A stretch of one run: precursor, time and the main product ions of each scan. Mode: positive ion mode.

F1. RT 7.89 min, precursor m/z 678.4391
{[87.0487, 1] / [99.0841, 1] / [103.0437, 1] / [108.0899, 2] / [117.0955, 6] / [131.0741, 4] / [157.1076, 3] / [163.1022, 1] / [175.1356, 5] / [186.1278, 1] / [233.1791, 2] / [331.2133, 2] / [347.1706, 2] / [389.2554, 1] / [405.2101, 1] / [447.2871, 1] / [463.2530, 2] / [521.3058, 2] / [579.3311, 1] / [642.4329, 2] / [642.9192, 2] / [643.4267, 2] / [643.9324, 1] / [649.4397, 2] / [675.4147, 2] / [676.4048, 1] / [678.4374, 100]}

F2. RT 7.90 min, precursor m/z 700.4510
{[87.0498, 1] / [99.0866, 1] / [103.0438, 1] / [115.0791, 1] / [117.0952, 5] / [131.0752, 1] / [157.1089, 1] / [157.1256, 2] / [158.0767, 1] / [175.1372, 4] / [184.0771, 2] / [186.1279, 1] / [233.1776, 2] / [255.1564, 1] / [306.2899, 1] / [313.2111, 1] / [333.1535, 1] / [389.2539, 3] / [391.1942, 1] / [447.3002, 2] / [449.2445, 1] / [479.2887, 1] / [505.3362, 2] / [565.3184, 1] / [623.3818, 1] / [664.9409, 1] / [671.4463, 2] / [671.9597, 2] / [681.4097, 2] / [682.4180, 1] / [697.4438, 1] / [698.4551, 1] / [700.4518, 100]}

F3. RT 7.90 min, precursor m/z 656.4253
{[87.0496, 2] / [89.0646, 1] / [99.0854, 1] / [103.0786, 1] / [117.0944, 4] / [131.0733, 3] / [157.1258, 1] / [175.1354, 2] / [361.1869, 2] / [389.2575, 1] / [419.2283, 2] / [478.2689, 1] / [593.3761, 1] / [596.3911, 1] / [620.4123, 4] / [620.9148, 2] / [627.4222, 1] / [651.3951, 2] / [654.4046, 1] / [656.4241, 100]}

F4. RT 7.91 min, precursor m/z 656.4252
{[81.0363, 1] / [99.0868, 1] / [103.0438, 2] / [115.0805, 1] / [117.0950, 4] / [118.1011, 1] / [131.0741, 1] / [157.1066, 1] / [157.1256, 1] / [175.1360, 2] / [205.1131, 1] / [233.1768, 1] / [234.1823, 1] / [255.1605, 1] / [313.1943, 1] / [361.1849, 1] / [389.2501, 1] / [419.2269, 3] / [477.2723, 2] / [535.3074, 1] / [593.3545, 1] / [596.3916, 1] / [620.4162, 4] / [620.9233, 2] / [621.9318, 1] / [627.4166, 2] / [627.9232, 1] / [628.4256, 1] / [651.3937, 2] / [656.4249, 100]}

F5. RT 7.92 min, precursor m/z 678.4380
{[81.0371, 1] / [87.0479, 1] / [99.0846, 2] / [103.0435, 1] / [115.0778, 1] / [117.0954, 4] / [131.0748, 1] / [133.0892, 1] / [157.1075, 1] / [175.1359, 3] / [186.1291, 1] / [191.0944, 1] / [194.1078, 1] / [233.1776, 2] / [313.2031, 1] / [347.1623, 1] / [371.2371, 1] / [389.2523, 1] / [405.2065, 2] / [445.2785, 1] / [447.2929, 1] / [463.2538, 3] / [464.2695, 1] / [505.3319, 1] / [521.2933, 2] / [579.3327, 1] / [637.3770, 1] / [642.4216, 2] / [642.9394, 1] / [649.4351, 1] / [649.9457, 1] / [650.4286, 1] / [675.4113, 1] / [675.4572, 1] / [676.9192, 1] / [678.4378, 100]}

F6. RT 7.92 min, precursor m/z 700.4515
{[81.0360, 1] / [99.0845, 1] / [103.0430, 2] / [108.0887, 1] / [115.0802, 1] / [117.0955, 5] / [131.0738, 2] / [157.1052, 1] / [157.1281, 1] / [175.1375, 4] / [186.1272, 2] / [233.1774, 1] / [255.1629, 1] / [313.2015, 2] / [333.1543, 2] / [389.2532, 2] / [391.1943, 1] / [429.2858, 1] / [447.2848, 1] / [449.2325, 2] / [450.2391, 1] / [505.3262, 1] / [507.2797, 1] / [565.3176, 2] / [621.4107, 1] / [623.3619, 2] / [664.4380, 1] / [664.9440, 1] / [671.4490, 3] / [671.9476, 1] / [681.4081, 2] / [698.9216, 1] / [700.4513, 100]}

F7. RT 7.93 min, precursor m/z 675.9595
{[89.0653, 15] / [99.0847, 30] / [103.0417, 24] / [108.0895, 16] / [115.0798, 20] / [117.0949, 98] / [131.0732, 23] / [133.0900, 31] / [157.1071, 53] / [157.1248, 38] / [175.1373, 84] / [233.1770, 29] / [291.2198, 16] / [331.2169, 20] / [347.1673, 33] / [371.2417, 17] / [389.2483, 14] / [405.2130, 30] / [463.2565, 42] / [505.3388, 22] / [521.3000, 35] / [579.3380, 14] / [637.3860, 33] / [642.4199, 39] / [642.9303, 15] / [649.4393, 46] / [649.9347, 30] / [650.4409, 20] / [671.9508, 13] / [672.4541, 100] / [672.9542, 40] / [673.4491, 25] / [674.4014, 23]}

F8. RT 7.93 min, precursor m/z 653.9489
{[87.0487, 20] / [103.0412, 27] / [108.0896, 13] / [115.0789, 22] / [117.0959, 100] / [131.0756, 16] / [137.1108, 14] / [147.0701, 22] / [157.1033, 14] / [157.1272, 19] / [172.0956, 13] / [175.1364, 79] / [186.1274, 17] / [233.1787, 39] / [291.2206, 14] / [303.1395, 12] / [313.2039, 35] / [331.2131, 19] / [343.1743, 13] / [361.1835, 37] / [389.2525, 45] / [419.2344, 28] / [447.2922, 20] / [477.2661, 31] / [535.3098, 28] / [593.3486, 32] / [620.4149, 41] / [627.4191, 46] / [627.9207, 32] / [628.4207, 15] / [650.4346, 45] / [650.9399, 17] / [651.4022, 41]}

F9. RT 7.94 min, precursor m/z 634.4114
{[59.0569, 1] / [99.0847, 2] / [103.0422, 1] / [108.0902, 1] / [115.0798, 2] / [117.0943, 4] / [131.0732, 2] / [137.1101, 1] / [157.1078, 1] / [157.1274, 2] / [175.1371, 4] / [233.1769, 2] / [255.1565, 1] / [313.2050, 1] / [331.2162, 1] / [337.2355, 2] / [338.2406, 1] / [353.2312, 1] / [371.2455, 1] / [375.2014, 2] / [389.2508, 1] / [433.2438, 2] / [491.2806, 1] / [549.3163, 1] / [549.3438, 2] / [598.4028, 3] / [598.9050, 2] / [605.4052, 4] / [605.9072, 2] / [606.4052, 1] / [607.3759, 2] / [631.3868, 1] / [631.4509, 2] / [632.3792, 1] / [632.4683, 2] / [634.4097, 100]}

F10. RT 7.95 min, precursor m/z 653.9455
{[103.0422, 40] / [108.0881, 14] / [117.0955, 100] / [137.1136, 19] / [157.1073, 16] / [157.1260, 23] / [175.1362, 94] / [186.1289, 24] / [233.1795, 50] / [285.1354, 16] / [291.2181, 15] / [303.1458, 18] / [313.2027, 28] / [331.2109, 22] / [361.1832, 32] / [362.1855, 14] / [389.2511, 39] / [419.2299, 27] / [447.2932, 22] / [477.2730, 38] / [535.3152, 62] / [536.3082, 19] / [563.3835, 15] / [593.3479, 20] / [596.3875, 20] / [620.4161, 19] / [620.9150, 22] / [627.4131, 46] / [627.9214, 55] / [650.4319, 31] / [650.9354, 38] / [651.3980, 41] / [652.3936, 19]}

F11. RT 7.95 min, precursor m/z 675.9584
{[87.0485, 9] / [99.0838, 13] / [103.0432, 20] / [115.0797, 13] / [117.0959, 61] / [131.0749, 14] / [133.0892, 19] / [157.1075, 12] / [157.1256, 17] / [175.1370, 46] / [186.1276, 12] / [233.1803, 20] / [313.2049, 14] / [331.2110, 14] / [347.1732, 21] / [371.2402, 10] / [389.2533, 13] / [405.2135, 15] / [447.2933, 10] / [487.3297, 11] / [521.2843, 13] / [563.3757, 9] / [579.3344, 16] / [603.4107, 10] / [637.3740, 19] / [638.3877, 10] / [642.4285, 10] / [649.4428, 16] / [649.9346, 24] / [650.4270, 14] / [671.9435, 10] / [672.4515, 100] / [672.9510, 64] / [673.4113, 11] / [673.4520, 16] / [674.4324, 14]}

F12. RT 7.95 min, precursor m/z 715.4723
{[115.0792, 1] / [117.0950, 7] / [118.1006, 1] / [131.0745, 4] / [133.0911, 2] / [144.0822, 2] / [157.1274, 2] / [173.0984, 1] / [175.1379, 4] / [177.1191, 2] / [186.1293, 4] / [233.1789, 5] / [291.2227, 1] / [306.2820, 8] / [307.2880, 2] / [313.2030, 3] / [331.2112, 2] / [363.2025, 2] / [389.2530, 3] / [405.2141, 1] / [479.2875, 2] / [505.3304, 2] / [537.3262, 2] / [595.3644, 1] / [603.4080, 2] / [610.3516, 2] / [653.4061, 2] / [678.4370, 3] / [678.9338, 2] / [711.4423, 3] / [711.9357, 4] / [712.4582, 3] / [713.4191, 2] / [713.9694, 1] / [715.4738, 100]}

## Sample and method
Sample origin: Mus musculus
MS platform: impact
Treatment: uninfected control
Latitude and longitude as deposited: 32.84 N, 117.26 W
Time: day 17 post-infection
Health: healthy
Material: feces
Method: LC-MS C18 positive ESI, maXis Impact
Infection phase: post
Extract: 50% methanol
